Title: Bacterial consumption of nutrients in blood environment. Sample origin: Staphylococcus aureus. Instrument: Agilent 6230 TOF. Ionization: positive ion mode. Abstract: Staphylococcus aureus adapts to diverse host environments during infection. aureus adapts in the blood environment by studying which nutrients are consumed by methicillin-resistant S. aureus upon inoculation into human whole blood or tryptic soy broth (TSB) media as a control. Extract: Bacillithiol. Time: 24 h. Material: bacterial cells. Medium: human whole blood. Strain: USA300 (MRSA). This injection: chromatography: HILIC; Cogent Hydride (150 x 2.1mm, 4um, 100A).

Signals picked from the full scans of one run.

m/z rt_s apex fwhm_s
211.147 91 3.5e5 15
505.339 91 3.3e5 6
463.272 91 1.4e5 6
442.342 91 1.1e5 8
252.184 91 8.0e4 13
521.314 91 7.9e4 5
405.230 91 7.7e4 6
269.190 91 7.0e4 14
186.062 91 6.4e4 21
130.051 92 2.6e6 7
188.095 92 1.3e6 14
876.295 92 1.1e6 5
745.222 92 8.4e5 6
331.214 92 8.4e5 6
389.256 92 8.4e5 6
616.181 92 7.7e5 7
171.079 92 5.9e5 7
273.172 92 5.9e5 7
860.299 92 5.4e5 5
844.272 92 4.8e5 5
662.222 92 4.6e5 7
516.248 92 4.2e5 5
657.206 92 4.0e5 7
676.235 92 3.7e5 7
674.214 92 3.5e5 11
368.256 92 2.2e5 11
261.128 92 1.9e5 7
84.044 92 1.2e5 7
874.295 92 7.7e4 5
842.275 92 6.5e4 5
347.188 92 6.4e4 6
192.035 93 9.2e5 11
826.315 93 3.9e5 11
188.203 93 2.2e5 32
229.105 93 1.7e5 5
440.217 93 1.0e5 6
123.094 93 7.0e4 13
605.145 93 6.6e4 6
781.307 94 1.7e5 7
478.321 94 7.4e4 5
368.429 94 6.2e4 7
130.160 95 1.4e7 33
651.149 95 6.2e5 8
171.187 95 6.0e5 32
714.157 95 5.0e5 8
428.377 95 1.5e5 5
411.051 95 8.3e4 7
59.050 96 1.4e7 56
426.362 96 3.5e5 5
186.224 96 1.7e5 16
400.347 96 1.6e5 10
448.345 96 1.1e5 4
328.289 96 1.0e5 14
424.348 96 9.8e4 10
107.106 96 9.0e4 54
415.047 97 1.5e5 15
471.110 97 1.3e5 18
83.061 97 8.5e4 57
74.060 97 7.6e4 14
157.028 98 2.0e6 11
98.984 98 1.4e6 11
104.070 98 4.1e5 7
197.131 98 2.7e5 6
215.071 98 2.7e5 11
198.055 98 2.4e5 11
144.983 98 2.4e5 11
89.062 98 2.2e5 56
159.044 98 1.9e5 12
140.012 98 1.7e5 11
121.119 98 1.4e5 62
145.023 98 1.2e5 11
87.056 98 9.7e4 9
217.089 98 9.2e4 10
200.073 98 6.7e4 11
186.056 98 6.3e4 11
255.174 98 6.1e4 6
195.091 99 2.7e5 6
147.103 99 1.9e5 56
75.078 99 1.4e5 49
73.065 99 1.1e5 56
172.184 99 1.0e5 7
116.069 99 7.2e4 55
383.152 101 1.8e5 29
171.047 101 5.7e4 6
129.102 102 2.0e5 15
812.544 102 9.7e4 16
134.113 102 7.2e4 18
75.096 103 1.2e5 6
189.090 103 7.3e4 7
496.307 103 5.8e4 22
74.096 104 1.7e6 9
169.037 104 1.8e5 7
109.075 105 1.3e5 4
114.091 105 2.4e6 4
172.134 105 5.7e5 4
155.119 105 3.5e5 4
227.178 105 1.8e5 4
764.524 105 1.0e5 10
766.537 106 1.3e5 10
750.542 106 1.1e5 13
537.537 106 6.0e4 14
724.525 108 7.8e4 22
740.522 109 2.0e5 11
383.146 109 1.7e5 8
519.331 109 6.2e4 18
742.535 112 8.2e4 15
121.045 113 8.7e5 11
768.552 113 7.3e4 25
60.035 114 1.1e6 7
157.014 114 7.7e5 11
98.972 114 5.4e5 10
101.060 114 1.9e5 12
752.558 114 1.0e5 44
139.999 114 6.1e4 11
716.522 115 6.0e4 27
62.032 120 3.1e5 17
107.069 120 1.2e5 13
76.065 121 5.9e5 17
160.106 122 7.2e4 15
122.045 123 1.3e5 17
269.092 127 3.3e5 7
405.131 128 1.5e5 6
271.096 129 1.1e5 8
236.117 129 7.3e4 6
100.075 130 3.4e6 9
158.120 130 5.8e5 8
141.102 130 3.3e5 8
139.080 130 6.8e4 8
466.118 130 6.3e4 12
199.147 131 3.1e5 7
160.132 132 7.4e4 9
157.027 133 9.2e5 11
409.187 133 2.9e5 20
198.053 133 1.7e5 11
215.071 133 1.3e5 11
159.039 133 1.1e5 11
718.538 133 6.2e4 40
172.120 133 6.2e4 12
297.062 133 5.6e4 9
98.983 134 6.7e5 11
353.125 134 2.7e5 12
204.090 134 1.3e5 6
140.011 134 7.5e4 12
222.101 134 6.3e4 6
334.086 137 1.1e5 17
137.046 139 7.8e6 9
273.089 139 3.0e6 8
178.075 139 9.7e5 9
195.091 139 9.1e5 9
197.106 139 1.6e5 9
266.201 139 1.4e5 7
183.091 139 1.4e5 9
179.083 139 9.8e4 4
426.362 139 7.5e4 141
210.138 140 1.5e5 7
122.092 142 1.4e5 31
171.044 146 9.6e4 19
112.999 146 9.1e4 19
153.067 147 1.2e5 8
222.100 148 3.0e5 10
204.090 148 2.9e5 9
212.106 150 1.5e5 8
251.041 151 1.5e5 7
88.076 154 2.5e5 91
102.089 155 3.7e5 86
75.044 155 1.2e5 91
133.092 155 7.9e4 74
89.063 155 7.3e4 94
121.115 155 6.9e4 30
59.055 157 4.9e6 169
117.092 157 2.5e6 91
119.099 157 8.1e5 82
105.088 157 2.8e5 83
338.346 157 2.2e5 89
143.118 157 7.8e4 91
147.104 157 6.4e4 99
162.079 158 1.3e5 198
369.356 158 7.7e4 97
120.102 159 2.2e5 88
158.155 159 1.0e5 87
129.102 159 7.8e4 93
84.081 160 2.1e5 88
153.067 160 2.0e5 8
282.283 160 1.2e5 90
79.021 161 1.1e5 9
199.110 162 1.0e5 22
284.103 163 1.6e5 18
251.041 166 2.1e5 10
167.051 166 1.5e5 12
126.022 167 3.6e5 12
378.197 167 7.3e4 193
184.067 168 1.0e5 12
148.099 172 7.9e4 86
399.126 176 6.7e4 182
123.056 179 6.6e5 12
164.084 179 9.9e4 11
482.295 182 5.6e4 9
60.045 184 1.2e7 88
118.086 184 4.9e6 87
101.072 184 1.7e6 94
258.221 184 1.5e5 10
185.131 184 1.5e5 10
106.086 186 1.1e5 99
482.278 188 6.0e4 78
146.028 190 2.1e5 13
206.052 193 6.5e4 29
812.544 195 6.9e4 94
245.046 200 8.6e4 64
258.221 201 2.2e5 11
185.131 201 1.7e5 10
314.288 201 7.1e4 9
259.109 206 8.0e4 18
532.400 214 6.5e4 123
383.151 222 2.8e5 168
124.086 226 8.2e4 122
194.051 231 6.0e4 14
318.191 232 5.7e4 11
267.082 233 7.1e4 11
245.097 233 6.9e4 11
171.187 236 1.6e5 127
130.160 238 3.8e6 136
349.059 238 1.3e5 75
847.552 238 5.6e4 12
406.137 242 5.2e5 13
384.156 242 1.8e5 42
422.111 243 1.9e5 14
367.242 247 2.5e5 162
368.246 250 6.5e4 162
806.569 252 1.2e5 50
808.584 252 1.1e5 47
77.078 253 7.0e4 138
189.072 257 7.5e4 24
148.044 258 3.2e5 24
782.571 261 5.3e5 34
804.552 262 8.1e4 25
784.585 265 2.9e5 30
785.589 268 1.3e5 30
758.572 273 1.1e6 23
796.531 274 1.1e5 19
780.553 275 3.3e5 19
475.330 275 1.4e5 10
810.600 275 1.2e5 37
657.324 275 6.4e4 20
453.348 275 5.9e4 10
144.983 279 7.0e4 132
516.248 283 6.2e4 43
134.028 284 9.3e5 9
175.056 284 2.8e5 8
616.180 284 1.3e5 9
192.073 284 9.3e4 16
781.257 284 9.3e4 12
684.167 284 9.1e4 11
662.222 284 8.1e4 9
657.206 284 7.3e4 9
676.236 284 6.3e4 9
674.219 284 6.0e4 9
268.108 285 7.4e5 12
883.274 285 5.9e4 8
152.060 293 1.3e5 13
105.042 294 2.7e6 95
81.031 294 9.1e5 96
190.016 294 1.5e5 12
174.041 294 1.4e5 12
415.047 294 6.4e4 196
215.069 294 6.0e4 11
76.076 296 1.6e6 128
64.016 297 1.6e6 96
139.074 297 5.4e5 95
537.398 297 8.5e4 79
428.377 297 5.7e4 8
180.102 298 1.6e5 101
122.058 299 2.4e6 96
146.070 299 2.4e5 100
426.362 299 1.1e5 6
173.081 299 7.9e4 86
163.086 300 3.6e5 99
79.990 300 3.4e5 116
269.129 300 1.1e5 16
138.036 300 8.0e4 122
97.005 301 2.0e5 113
121.016 301 6.7e4 117
400.346 302 8.7e4 6
424.107 305 9.5e4 9
265.089 308 3.1e5 8
206.104 309 1.7e5 8
205.100 310 5.6e5 9
246.127 310 7.9e4 10
166.088 311 2.6e6 10
134.045 311 2.2e6 9
207.116 311 5.9e5 11
175.073 311 5.2e5 9
192.089 311 2.7e5 9
224.131 311 2.6e5 12
120.082 311 1.6e5 11
88.039 311 9.9e4 9
74.023 311 9.5e4 9
116.035 311 5.7e4 8
188.073 313 3.1e5 11
247.148 314 1.5e7 12
493.286 315 3.9e6 5
182.083 315 5.5e5 11
60.078 315 1.9e5 9
223.111 315 1.2e5 12
862.314 315 7.8e4 14
306.197 315 7.6e4 26
308.096 317 1.8e6 6
615.178 317 2.6e5 4
637.160 317 1.2e5 5
186.224 317 7.3e4 9
330.077 318 3.0e5 6
252.112 318 2.3e5 5
346.051 318 1.1e5 5
191.087 318 1.1e5 5
148.062 319 6.3e6 4
173.130 319 9.5e5 6
703.577 319 7.7e5 5
760.587 319 5.1e5 5
189.089 319 4.6e5 5
190.146 319 4.3e5 6
786.603 319 3.3e5 5
86.096 319 3.2e5 6
758.572 319 3.0e5 5
130.051 319 2.1e5 5
701.561 319 2.1e5 5
206.105 319 2.0e5 5
84.044 319 1.9e5 4
102.056 319 1.7e5 4
675.546 319 1.3e5 4
230.117 319 1.3e5 3
729.592 319 6.6e4 5
689.561 319 6.4e4 5
811.644 319 5.9e4 4
118.086 320 1.4e6 6
159.114 320 3.8e5 6
72.080 320 2.0e5 6
176.131 320 1.7e5 5
138.091 320 8.8e4 6
471.110 320 6.9e4 7
130.159 321 2.6e6 7
263.150 321 1.6e6 5
90.055 321 4.9e5 5
262.133 321 4.8e5 4
104.070 321 3.6e5 6
156.139 321 2.3e5 5
144.983 321 1.6e5 5
131.082 321 1.4e5 5
353.226 321 1.1e5 6
145.098 321 1.0e5 6
146.981 321 7.7e4 5
316.216 321 6.5e4 5
58.065 321 6.1e4 6
158.095 321 5.7e4 5
227.129 322 2.6e6 4
245.140 322 1.9e6 4
114.066 322 1.7e6 6
218.142 322 9.6e5 5
232.158 322 3.2e5 4
243.221 322 2.6e5 5
171.152 322 2.5e5 6
289.051 322 2.0e5 4
291.049 322 9.1e4 4
173.117 323 6.5e5 4
60.056 323 3.1e5 5
191.128 323 1.4e5 4
249.111 324 1.3e6 4
136.050 324 9.2e5 3
154.060 324 6.5e5 4
267.122 324 4.1e5 4
177.077 324 2.8e5 5
152.023 324 2.3e5 5
285.133 324 1.8e5 3
362.170 324 1.7e5 4
165.140 324 1.5e5 4
265.086 324 1.2e5 4
317.100 324 9.8e4 6
199.126 324 9.0e4 5
170.035 324 7.3e4 4
229.140 324 6.4e4 8
224.178 324 6.1e4 4
185.111 324 6.0e4 5
243.158 324 5.6e4 4
187.158 325 2.2e6 4
150.129 325 3.8e5 4
218.081 325 8.8e4 5
183.164 325 5.7e4 4
74.097 326 1.2e7 8
115.123 326 5.1e5 7
102.128 328 2.6e5 34
122.093 329 9.3e5 5
128.107 329 5.9e4 9
204.126 330 9.5e5 23
226.109 330 6.3e4 29
566.892 334 5.8e4 66
146.070 335 1.6e5 85
498.905 335 7.0e4 67
226.955 336 2.6e5 69
163.087 336 2.4e5 108
362.931 338 1.1e5 68
199.993 338 7.9e4 70
430.918 339 8.5e4 67
